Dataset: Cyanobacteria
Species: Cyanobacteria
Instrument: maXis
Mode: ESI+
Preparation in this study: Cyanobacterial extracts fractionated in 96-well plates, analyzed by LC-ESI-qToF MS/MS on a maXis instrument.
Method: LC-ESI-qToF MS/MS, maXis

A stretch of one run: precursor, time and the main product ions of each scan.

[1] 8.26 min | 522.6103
150.9930 901
270.3187 901
281.1537 928
401.2714 816
418.2279 928
479.2034 788
489.3036 732
502.5244 886
518.5471 999
519.3315 788

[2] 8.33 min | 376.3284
175.1053 634
189.1698 730
251.1534 809
259.2002 936
263.1404 920
264.9742 698
265.0941 920
308.2240 999
317.1988 666
374.3040 666

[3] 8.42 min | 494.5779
215.1051 560
226.9520 999
247.0602 703
251.0902 670
283.1699 582
288.9198 867
292.1489 714
357.9202 648
362.9344 593
379.2785 725

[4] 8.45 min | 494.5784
174.0768 408
225.0816 416
226.9457 574
243.1432 500
288.9210 999
388.8341 425
453.0749 433
465.2250 516
471.3237 450
490.2236 450

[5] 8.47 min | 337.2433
121.0939 403
161.1314 364
223.2195 348
225.1446 387
286.1519 426
309.8615 364
319.1656 410
319.2954 999
335.2262 705
335.3961 364

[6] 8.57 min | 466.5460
158.9710 865
168.9215 850
169.1389 850
237.2242 746
242.2783 999
271.9133 835
313.2656 701
413.1153 806
446.1541 835
449.3422 746

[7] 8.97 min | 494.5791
158.9644 700
183.1064 643
226.9493 746
288.9204 999
356.9044 896
359.2734 689
379.2825 654
484.2625 735
492.5536 987
492.7437 689

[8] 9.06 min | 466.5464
107.9634 515
135.0525 577
193.1157 505
226.9460 453
242.2806 999
330.9060 402
362.9307 443
442.1651 484
448.2966 598
463.2872 515

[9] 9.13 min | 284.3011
97.9260 839
177.1606 899
184.9453 999
209.1312 799
216.9367 979
242.2508 719
243.8736 879
267.1789 739
282.2466 879

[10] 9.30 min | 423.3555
210.0760 735
212.1611 904
220.9385 886
266.9020 754
288.9169 773
308.3252 660
355.9010 735
363.2188 735
409.2730 999

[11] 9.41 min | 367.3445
126.1368 559
136.9991 659
141.1678 579
159.1154 999
187.1958 629
227.1743 569
247.2400 988
345.2417 589
365.2663 869
365.3196 939

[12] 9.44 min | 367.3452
117.0650 400
131.0863 400
133.0962 728
145.0991 878
159.1174 999
175.1471 464
272.8395 407
283.2469 428
301.1781 414
365.3421 564

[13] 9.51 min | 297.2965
92.9812 53
151.0225 62
158.9629 184
215.8853 72
226.9490 155
233.1920 76
249.1921 57
255.2642 53
256.2621 999
257.2685 220

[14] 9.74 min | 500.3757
158.9616 97
226.9508 999
294.9399 66
320.8629 84
362.9248 190
388.8550 86
430.9127 53
496.5747 46
497.5704 95
497.8171 30

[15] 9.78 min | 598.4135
147.0835 582
226.9496 999
227.9513 538
311.2852 681
378.2245 626
461.2668 582
480.3454 626
580.8418 648
595.8994 593
596.4100 889

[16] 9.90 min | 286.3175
106.0959 561
129.0911 622
147.0885 612
220.9297 632
242.0801 479
244.8845 438
284.2561 387
284.2945 999
284.3326 326

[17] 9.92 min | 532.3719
226.9501 660
262.9179 415
279.1787 423
362.9424 440
363.7885 423
466.9062 576
496.8172 398
511.2363 466
529.3668 999
530.3860 457

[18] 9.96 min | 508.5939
107.9654 738
151.1105 811
155.0975 999
229.2273 985
371.1629 999
373.7325 883
376.8634 753
441.3073 985
466.5312 724
499.8509 724

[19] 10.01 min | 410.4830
150.9906 917
165.0660 856
204.9126 856
242.9230 815
324.2274 937
362.8432 714
371.1629 917
372.2066 999
385.2945 897
392.3588 917

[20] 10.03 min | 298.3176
184.8889 999
185.8896 359
221.1901 495
252.8785 378
258.2762 407
259.1712 349
276.1338 417
296.1804 388

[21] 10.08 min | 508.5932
107.9635 730
226.9429 745
226.9732 856
262.1825 999
284.2832 761
303.1402 841
306.8885 888
356.2807 872
471.3765 841
473.4356 824

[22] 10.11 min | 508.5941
256.2967 815
285.3337 738
305.0205 722
361.1008 738
362.3311 722
371.1624 738
430.9116 861
463.0849 861
469.3808 999
506.5562 861

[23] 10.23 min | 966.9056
226.9492 161
227.9537 56
494.5640 999
495.2953 449
495.3676 59
495.5646 369
496.2980 99
496.5683 124
498.5186 69
924.7335 60

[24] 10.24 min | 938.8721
158.9679 103
216.9180 72
226.9505 161
413.2648 123
465.2281 88
466.5294 999
467.5338 388
468.5361 117
782.6549 80
816.7215 74

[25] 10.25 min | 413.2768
91.0545 395
149.1300 347
176.9876 323
178.1227 323
190.9005 323
215.1191 401
301.1375 604
302.1382 371
410.4698 861
411.4678 999

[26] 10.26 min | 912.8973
226.9554 249
242.9247 93
488.8927 93
496.3051 91
522.5916 999
523.5973 394
526.2931 93
811.3387 94
909.5509 131
910.6498 113

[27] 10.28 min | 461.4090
122.0552 881
226.9523 897
231.0544 762
256.9717 965
376.2846 694
391.2917 897
392.2766 711
400.8455 999
459.2736 897
459.3750 762

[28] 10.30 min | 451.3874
282.8892 666
317.2135 448
317.8484 413
359.2137 402
381.2898 482
413.2634 999
418.7176 643
421.4099 586
426.4011 436
447.0888 540

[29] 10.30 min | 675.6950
99.0796 55
111.0796 99
111.1153 48
149.1323 60
249.1109 50
303.3017 196
321.3162 72
338.3425 999
339.3479 190
340.3475 58

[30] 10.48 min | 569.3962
134.9683 184
158.9618 413
226.9489 999
231.0935 172
294.9392 187
362.9248 993
363.9248 341
430.9119 214
431.9167 241
534.3432 193

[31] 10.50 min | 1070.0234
158.9580 87
226.9513 240
431.1894 84
447.9048 85
522.5923 999
523.6005 407
524.6049 151
661.8203 114
838.8337 92
990.7325 89

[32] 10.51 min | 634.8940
149.0529 86
158.9626 286
226.9507 999
294.9434 106
362.9257 294
430.9162 290
566.8970 94
569.3771 451
570.3768 222
632.4285 93

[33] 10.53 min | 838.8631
158.9646 129
226.9496 999
294.9336 218
362.9268 120
430.9096 244
522.5887 79
566.8893 199
634.8749 107
702.8709 120
706.4808 80

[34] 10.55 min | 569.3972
158.9616 444
226.9506 999
270.2743 198
294.9356 285
362.9243 657
395.2375 170
430.9106 476
530.5120 191
566.5875 202
567.5815 289

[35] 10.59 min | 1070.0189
226.9487 154
288.9870 62
388.8449 72
521.5978 67
522.5945 999
523.5989 507
524.6021 82
881.8325 68
936.2849 75
1022.3358 63

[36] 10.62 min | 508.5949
146.1201 685
184.8879 999
257.2977 534
284.2937 546
306.8960 883
443.2927 581
483.9220 685
492.5583 581
506.5672 558
506.7915 592

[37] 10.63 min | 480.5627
171.0732 427
242.2836 999
256.2993 781
303.8030 416
400.2964 469
439.2873 437
441.2877 635
441.3672 427
464.4886 437
478.3148 624

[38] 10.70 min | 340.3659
121.1070 376
135.0493 306
139.1085 353
167.1440 288
252.8723 288
268.2598 558
296.2901 306
301.0714 358
322.3095 394
338.3418 999

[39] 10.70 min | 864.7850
158.9631 272
226.9482 329
320.8626 193
357.1564 114
456.8427 168
522.5970 999
523.5994 640
524.5998 138
728.7974 122
750.3087 120

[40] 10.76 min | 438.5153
152.1498 375
214.2524 999
230.8728 397
272.1597 397
301.1957 367
347.7850 308
381.1920 345
393.4559 323
404.1715 323
436.4127 345

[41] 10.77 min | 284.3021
175.9993 655
192.8669 606
200.9773 770
215.8853 671
223.0947 999
266.2782 786

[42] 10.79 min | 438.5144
242.2805 999
287.3077 405
303.1260 388
306.8975 413
313.1493 456
322.8598 525
371.1663 603
371.2042 388
399.2010 396
436.3625 585

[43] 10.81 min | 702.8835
158.9620 396
226.9495 656
227.9547 113
294.9370 166
362.9275 312
362.9694 113
430.9122 999
498.8962 248
499.9406 162
566.8907 197

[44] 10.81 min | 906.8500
158.9642 138
226.9502 999
362.9239 164
430.9153 226
494.5612 209
566.8823 173
634.8779 178
702.8687 157
770.8430 155
771.8393 147

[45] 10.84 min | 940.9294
158.9863 61
226.9492 367
362.9270 116
404.9207 58
430.9095 125
456.8525 62
494.5631 91
522.5957 999
523.5963 293
524.6096 164

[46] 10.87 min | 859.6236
158.9609 79
226.9509 170
407.3196 82
438.5035 452
439.5065 182
441.2984 999
441.3819 87
442.3001 375
447.9069 110
755.7943 90

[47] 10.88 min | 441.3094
158.9792 60
215.2547 52
247.0174 57
306.8971 68
315.1547 77
316.1693 54
371.1608 101
438.4124 67
438.5043 999
439.5052 897

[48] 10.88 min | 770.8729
158.9635 295
226.9521 999
354.3347 74
355.2845 153
362.9294 312
430.9167 144
432.9176 124
498.9021 300
566.8931 122
634.8796 76

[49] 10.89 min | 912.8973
226.9505 132
356.8005 87
420.8186 78
466.5266 73
494.5660 999
495.5660 579
496.5745 106
578.3196 75
632.9891 81
910.5605 98

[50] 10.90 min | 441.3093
158.9624 43
242.2882 32
371.1592 32
438.5025 999
439.5070 447

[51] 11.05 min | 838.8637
158.9643 199
226.9499 999
294.9348 190
362.9216 514
430.9094 290
498.8980 228
566.8889 378
567.8951 165
634.8809 179
702.8649 369

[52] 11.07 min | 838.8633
158.9631 137
226.9502 999
294.9359 134
362.9238 169
430.9108 120
498.8972 239
566.8880 387
634.8615 153
702.8497 361
796.7974 134

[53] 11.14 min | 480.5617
158.9660 185
172.1131 185
214.2479 162
226.2450 150
226.9544 147
270.3157 153
312.0833 159
441.2977 999
442.2958 388
442.3469 162

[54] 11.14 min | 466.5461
128.1432 357
158.9624 357
226.9484 999
242.2852 479
270.3044 374
311.9321 365
353.1767 357
362.9251 382
430.9209 398
464.5276 406

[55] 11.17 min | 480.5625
146.1152 225
179.9129 220
243.9387 263
266.2946 277
279.9602 225
282.3100 220
441.2928 999
442.2978 741
443.0489 272
443.3028 338

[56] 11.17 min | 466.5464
135.0979 473
158.9410 484
168.9527 473
184.8802 442
210.0330 558
226.9545 999
315.0792 463
401.9979 442
463.3303 473
464.4363 736

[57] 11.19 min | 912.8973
158.9627 131
226.9485 244
362.9206 145
451.5052 89
490.7710 89
494.5656 999
495.5651 422
496.5705 87
522.6171 91
697.8901 100

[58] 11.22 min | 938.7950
158.9600 181
226.9494 746
362.9256 187
498.8925 98
522.5933 999
523.5978 437
524.6046 200
566.9111 105
634.8775 172
822.8229 91

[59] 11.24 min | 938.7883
158.9629 131
226.9525 254
362.9260 223
430.9129 205
522.5972 999
523.5969 375
524.5991 109
574.2422 128
603.5333 109
827.7515 123

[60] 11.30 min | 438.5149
131.0072 435
242.2869 999
301.2173 405
322.8636 673
371.1653 583
373.1532 534
378.3655 475
397.0262 415
421.1980 405
436.3855 544

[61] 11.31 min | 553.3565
215.0708 37
286.3076 42
309.1390 37
441.2195 149
472.9994 39
497.2803 999
498.2831 272
499.2927 51
508.5857 40
550.6234 54

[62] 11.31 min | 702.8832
158.9640 483
226.9514 875
294.9335 131
362.9289 257
430.9152 999
431.9138 152
498.9016 165
500.8991 140
566.8922 308
634.8745 157

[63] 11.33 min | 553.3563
299.1966 42
441.2169 67
442.2210 130
474.3122 40
497.2807 999
498.2796 405
499.2912 96
550.3413 40
550.6245 68
551.6314 129

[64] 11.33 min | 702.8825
158.9634 288
200.9470 112
226.9509 999
362.9284 451
424.2851 109
430.9147 720
431.9179 150
498.9058 226
566.9008 122
700.6082 115

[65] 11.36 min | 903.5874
226.9506 999
362.9244 140
459.2100 120
515.2409 184
566.8943 144
575.2636 527
634.8820 280
692.8387 123
702.8636 203
770.8482 243

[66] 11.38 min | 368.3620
221.7679 142
252.8787 313
263.1309 174
282.3151 999
283.3158 461
299.9157 142
301.1648 159
308.3266 299
326.3436 834
327.3447 401

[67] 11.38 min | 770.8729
158.9632 232
226.9519 999
294.9400 100
362.9236 305
430.9129 245
498.9045 378
499.9059 150
566.8851 304
634.8748 233
702.8733 143

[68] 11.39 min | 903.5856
158.9646 162
226.9493 999
362.9245 413
430.9102 424
498.8979 150
575.2599 208
634.8678 279
661.3044 165
662.3008 141
770.8561 190

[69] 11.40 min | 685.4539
158.9603 403
226.9469 999
294.9375 331
311.9254 633
362.9199 547
420.8313 367
439.5164 359
492.7577 381
569.3738 338
683.5502 403

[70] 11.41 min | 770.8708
158.9616 322
226.9508 999
243.9390 98
362.9230 239
430.9112 446
431.9012 134
498.9028 427
566.8873 200
634.8766 145
702.8689 230

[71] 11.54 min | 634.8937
158.9629 425
226.9503 999
227.9499 110
294.9422 235
295.9341 110
362.9248 655
363.9279 120
430.9132 650
498.9009 173
633.1273 106

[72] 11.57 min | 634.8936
158.9627 335
226.9508 999
314.2853 97
362.9248 796
363.9273 92
430.9146 451
498.9361 127
499.9058 137
501.9861 141
566.8950 96

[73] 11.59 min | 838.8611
158.9627 328
226.9507 999
294.9350 168
362.9277 170
430.9129 400
566.8852 561
634.8739 178
702.8643 203
704.8728 117
770.8474 127

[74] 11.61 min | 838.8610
158.9617 146
226.9500 999
242.9262 115
294.9375 148
362.9241 184
430.9139 364
566.8865 368
634.8734 176
702.8628 289
838.8524 121

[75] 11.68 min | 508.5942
226.9408 979
254.2789 958
270.2809 566
371.1548 608
441.0977 556
441.2901 598
442.2887 566
473.3261 639
476.3015 732
506.5704 999

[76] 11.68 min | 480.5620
142.8705 309
158.9556 303
198.9617 247
242.2825 539
280.3364 309
285.3438 247
400.0240 247
441.3034 999
442.3038 247
450.2279 281

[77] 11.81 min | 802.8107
158.9635 433
215.2490 117
226.9518 999
362.9232 466
430.9120 238
431.9128 115
466.5332 117
498.9073 160
634.8682 144
680.5450 109

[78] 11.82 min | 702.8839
158.9624 326
226.9494 957
362.9236 573
430.9128 999
431.9147 143
498.9007 210
566.8823 153
634.8743 185
683.4327 94
700.5598 99

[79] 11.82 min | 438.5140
146.9848 886
226.9491 754
270.3044 772
315.1674 886
322.8565 792
327.3639 961
371.1748 848
400.2478 999
406.2189 810
436.2589 999

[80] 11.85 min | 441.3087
158.9606 151
175.0338 76
178.0379 87
214.2502 94
226.9417 78
371.1622 68
438.3888 87
438.4179 85
438.4964 999
439.5026 729

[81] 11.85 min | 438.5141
214.2530 646
242.2858 682
285.3101 719
300.1458 719
301.1707 500
301.1949 487
327.1902 536
371.1615 999
375.2919 487
436.4365 682

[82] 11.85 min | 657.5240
184.8851 531
226.9545 484
235.1682 216
252.8700 228
253.8791 307
270.8734 220
284.2588 224
401.2668 999
402.2652 429
489.8749 236

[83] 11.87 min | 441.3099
158.9994 608
300.3743 623
308.9875 623
325.3859 608
371.2489 637
373.2962 926
406.3090 709
438.3708 825
438.7877 999
439.3884 781

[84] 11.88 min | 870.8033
159.0002 220
205.0935 101
227.0040 999
363.0102 210
431.0199 385
499.0780 117
500.0203 103
635.0298 132
703.0187 190
739.0229 122

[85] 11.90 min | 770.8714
159.0396 264
227.0604 999
295.0769 113
363.1024 399
431.1212 276
432.1056 115
499.1408 264
567.1654 133
635.1926 131
669.8113 82

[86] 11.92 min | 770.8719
159.0404 236
227.0604 999
229.0643 85
295.0901 65
363.1042 260
431.1197 382
432.1472 61
499.1418 356
567.1606 402
635.1861 105

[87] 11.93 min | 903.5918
159.0433 254
227.0610 999
228.0605 190
295.0821 144
363.1019 320
499.1415 146
567.1639 175
635.1774 229
704.2051 139
771.2203 343

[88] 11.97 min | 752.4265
227.0631 256
653.6331 103
693.6918 132
709.7254 999
710.7274 676
710.8481 168
711.7300 519
712.7271 330
713.7263 103
750.7616 106

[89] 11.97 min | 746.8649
159.0383 150
227.0634 202
248.0482 106
322.0089 104
379.0793 106
494.8115 204
675.7253 117
709.7241 999
710.7247 344
711.7861 110

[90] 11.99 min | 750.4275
159.0012 104
227.0057 145
431.0196 109
693.5280 132
709.5515 999
710.5585 488
711.5477 671
712.5569 177
713.5515 142
748.0311 207

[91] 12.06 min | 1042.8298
226.9503 999
294.9385 154
362.9273 240
430.9089 214
498.8910 169
566.8793 362
702.8651 177
770.8444 267
771.8749 158
906.8275 224

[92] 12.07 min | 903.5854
158.9623 306
226.9509 999
362.9233 462
363.9240 167
430.9091 269
498.8986 155
625.2689 147
634.8743 286
702.8593 283
770.8447 212

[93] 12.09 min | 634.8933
158.9634 671
226.9511 999
227.9541 90
268.2969 79
362.9264 564
430.9138 642
498.9037 153
569.3694 104
598.9239 79
632.4468 81

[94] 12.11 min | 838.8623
158.9640 209
226.9507 999
227.9489 132
362.9274 387
430.9151 332
498.9038 134
566.8915 619
585.4519 169
634.8742 205
702.8675 714

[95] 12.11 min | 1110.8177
158.9741 119
226.9513 999
294.9429 119
362.9280 565
430.9149 300
498.9059 183
566.8877 163
838.8353 219
974.8202 193
1042.8049 119

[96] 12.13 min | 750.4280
709.3825 999
710.3860 394
711.3806 475
712.3848 179
713.3867 44

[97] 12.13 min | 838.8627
158.9647 175
226.9502 999
294.9444 99
362.9285 192
430.9161 195
498.9053 118
566.8891 367
634.8814 112
702.8625 304
770.8739 69

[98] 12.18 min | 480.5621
229.2636 555
284.8402 555
297.0408 522
349.0257 610
362.9230 422
375.7903 522
439.0818 477
441.3033 999
442.2906 466
442.3199 466

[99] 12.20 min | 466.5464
186.8800 242
214.2477 225
226.9494 999
226.9808 268
242.2819 242
243.2861 221
252.8721 225
354.4306 225
362.9268 306
400.9885 234

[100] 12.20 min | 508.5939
143.0635 686
223.2402 566
250.2583 638
257.1118 770
284.3092 614
313.8118 602
394.8545 554
441.2924 999
464.4702 734
506.5659 590

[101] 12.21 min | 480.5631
217.1210 435
226.9549 407
256.2590 407
258.2780 509
270.2911 435
319.0446 435
344.9364 509
441.2925 638
462.3408 490
478.5263 999

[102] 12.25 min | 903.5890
158.9614 262
226.9512 999
294.9394 125
362.9253 263
430.9131 122
566.8959 124
575.2690 153
634.8739 464
702.8629 167
770.8523 177

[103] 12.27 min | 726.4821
685.4371 999
686.4398 424
687.4441 101

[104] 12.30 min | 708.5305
439.2067 295
495.2668 999
496.2663 281
497.2684 182
551.3300 542
552.3254 302
607.3907 431
663.4562 559
664.4625 293
665.4642 175

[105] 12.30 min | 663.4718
158.9611 240
226.9520 331
362.9287 173
383.1406 251
439.2010 397
495.2665 999
496.2748 386
551.3226 192
607.3867 274
608.3929 258

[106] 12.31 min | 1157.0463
158.9641 60
226.9516 77
362.9253 50
494.5667 999
495.5700 400
496.5706 91
498.9005 44
663.4650 39
685.4246 40
686.4432 38

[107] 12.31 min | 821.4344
157.1724 78
158.9640 162
161.1073 140
226.9526 209
685.4358 999
686.4424 398
687.4450 125
714.7662 89
726.4600 89
727.4728 187

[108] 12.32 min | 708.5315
439.2062 299
495.2643 999
496.2677 370
551.3270 475
552.3298 120
553.3392 121
607.3893 182
608.3942 134
663.4525 507
664.4552 465

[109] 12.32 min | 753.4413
226.9541 86
685.4356 999
686.4402 440
687.4402 99
695.3362 92
709.3787 894
710.3875 523
711.3802 832
712.3848 350
750.4044 81

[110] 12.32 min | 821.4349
158.9648 104
161.1073 104
209.1084 83
226.9494 90
362.9295 109
685.4351 999
686.4344 477
687.4390 201
726.4642 98
753.4235 98

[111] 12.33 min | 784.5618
118.1228 180
122.0959 999
123.0920 677
124.0845 279
226.9522 182
430.9149 121
439.1996 95
663.4479 179
685.4343 570
686.4361 206

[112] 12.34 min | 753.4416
685.4355 999
686.4364 557
687.4409 139
709.3807 808
710.3857 484
711.3804 492
712.3820 360
713.3822 69
726.4628 77
751.4088 62

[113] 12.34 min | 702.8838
147.1154 145
158.9626 591
226.9504 981
362.9262 410
430.9139 999
431.9150 190
495.2618 142
498.9028 204
566.8945 248
663.4542 117

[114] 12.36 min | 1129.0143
107.9657 68
226.9513 211
430.9305 123
447.9031 76
466.5352 999
467.5374 286
468.5314 133
566.9106 75
685.4387 90
996.3683 81

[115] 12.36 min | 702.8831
158.9636 264
226.9496 731
362.9271 196
424.2464 134
430.9138 999
431.9249 160
498.9040 193
551.3338 118
566.8879 322
663.4562 119

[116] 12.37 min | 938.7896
115.0733 141
158.9626 305
226.9506 999
277.1757 261
362.9251 294
503.2386 218
566.8849 174
634.8846 155
693.2899 145
935.5856 149

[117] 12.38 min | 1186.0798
226.9510 216
430.9114 153
522.4452 98
522.5978 999
523.5984 297
524.6050 158
527.5753 93
685.4403 316
687.4551 138
737.3698 93

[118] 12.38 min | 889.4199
158.9635 493
160.9651 134
200.9524 143
226.9513 999
227.1295 132
392.8412 134
569.0277 152
577.2901 132
583.8698 141
593.2662 148
